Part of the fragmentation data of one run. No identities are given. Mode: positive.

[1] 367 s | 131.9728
          mass    Rel. Int. %
       86.0956            100
       87.0977              5
       99.0023              6
       99.9367              7

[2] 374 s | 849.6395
          mass    Rel. Int. %
      117.0877             35
      149.1349             14
      245.9154             18
      273.1468             13
      291.2149             16
      292.2351             17
      375.9436             10
      414.2595             11
      572.7926             22
      612.1797             12
      661.0336             18
      674.8965              9
      675.9827             10
      705.4880             13
      770.5958              9
      776.4022              9
      781.3135              9
      802.9680             10
      803.0123             12
      809.0043             16
      830.3040             11
      833.5939             13
      845.5060             14
      849.6409            100

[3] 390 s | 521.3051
          mass    Rel. Int. %
      104.1062             23
      136.0787             27
      160.9801             23
      164.9320             48
      166.0927             39
      184.0707            100
      214.0911             29
      217.9262             47
      331.1316             37
      357.1537             28
      376.8940             42
      403.2432             24
      406.9829             38
      430.6973             23
      435.2122             58
      468.0393             32
      517.0324             28
      519.0030             23
      519.2894             27

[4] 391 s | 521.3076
          mass    Rel. Int. %
       99.9860              6
      104.1079              9
      142.0256              8
      173.0833              8
      201.1059              5
      235.1919             15
      259.1186              8
      281.1381              7
      336.1659              8
      355.2163              7
      376.4313              6
      402.8507              6
      427.2760              5
      455.0024              5
      460.0230              5
      477.3097              6
      519.4431              5
      521.3102            100

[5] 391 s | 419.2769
          mass    Rel. Int. %
      109.0982              6
      147.0815              6
      149.0233              5
      238.8976              6
      241.1399              6
      257.2178              7
      293.1448              5
      301.8253              5
      316.1219              4
      333.1684              6
      339.2206             10
      390.3855              4
      405.1274              9
      408.0907              8
      416.0760              6
      419.2736            100

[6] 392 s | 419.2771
          mass    Rel. Int. %
      111.1198              7
      287.0147              7
      293.1335              7
      299.1876             10
      310.8680              7
      383.3122              4
      400.2978              7
      406.9902              5
      419.2749            100

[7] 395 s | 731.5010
          mass    Rel. Int. %
       87.0424             91
      109.0990             14
      145.0824              8
      175.1357             19
      197.1349              8
      203.1284              7
      282.2822              6
      292.8645              7
      314.2752              8
      353.2817              7
      371.8828              6
      397.2231             12
      466.9323             13
      476.7857              9
      528.8933              8
      543.3575             10
      546.8839             10
      551.6450             10
      579.8303             10
      591.4554              7
      591.5367            100
      592.0801             10
      592.5424             47
      593.5444             12
      608.9299              7
      621.9793              8
      634.1004              8
      641.0130             11
      668.2521              9
      693.0041              7
      698.0912             10
      705.2563              7
      715.5117             10
      727.3685              6
      729.2683              6
      731.4987             61

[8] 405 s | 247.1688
          mass    Rel. Int. %
       83.0598              8
      124.0843            100
      124.9684              8
      125.0875              5
      148.0855              9
      175.1062              6
      183.8577              7
      203.0517             10
      206.1348              6

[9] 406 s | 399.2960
          mass    Rel. Int. %
      106.0830             76
      161.1301             41
      189.0912             63
      207.9214             54
      329.1982             54
      332.9627             63
      352.3016             51
      357.2328            100
      359.2200             41
      379.3145             44
      381.0198             54
      381.3107             54
      397.1994             51
      397.2778             66
      397.3090             51

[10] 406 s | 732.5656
          mass    Rel. Int. %
      121.1001              9
      125.1303              8
      136.9647              6
      239.2383             12
      257.2255              7
      259.9974              6
      261.1643             10
      282.2818             12
      295.0659              8
      297.9073             11
      302.1919              8
      310.1770              8
      317.7010             11
      322.3117             13
      343.3488              7
      353.3061              8
      370.9378              9
      393.2453              8
      417.0177              9
      445.2235              6
      450.2135              7
      507.6015              7
      560.8719              9
      591.5358            100
      592.5433             66
      593.5630              6
      684.6216             13
      689.4886              7
      712.8311              8
      713.4343             10
      719.9518             10
      729.0960              8
      729.5553              8
      730.5046              9
      730.5748              7
      732.5593             29

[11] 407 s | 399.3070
          mass    Rel. Int. %
       85.1009              7
      143.0081              7
      153.1313              9
      167.0610              5
      262.8840              7
      271.1452              5
      322.2229              6
      343.0947              5
      358.9880              5
      361.2335              6
      379.3148              5
      397.1110              6
      397.1853              4
      399.3050            100

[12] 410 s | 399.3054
          mass    Rel. Int. %
      107.9654              6
      145.0892              6
      175.1638              8
      181.0841              6
      204.0885              5
      275.0826              6
      311.9671              5
      345.2461              4
      347.2910              5
      369.9733              8
      397.3768              5
      399.3089            100

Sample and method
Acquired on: maXis
Study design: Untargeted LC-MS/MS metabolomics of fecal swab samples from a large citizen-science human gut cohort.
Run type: blank
Study: AmericanGut3K dataset
Keywords: Fecal
Accession: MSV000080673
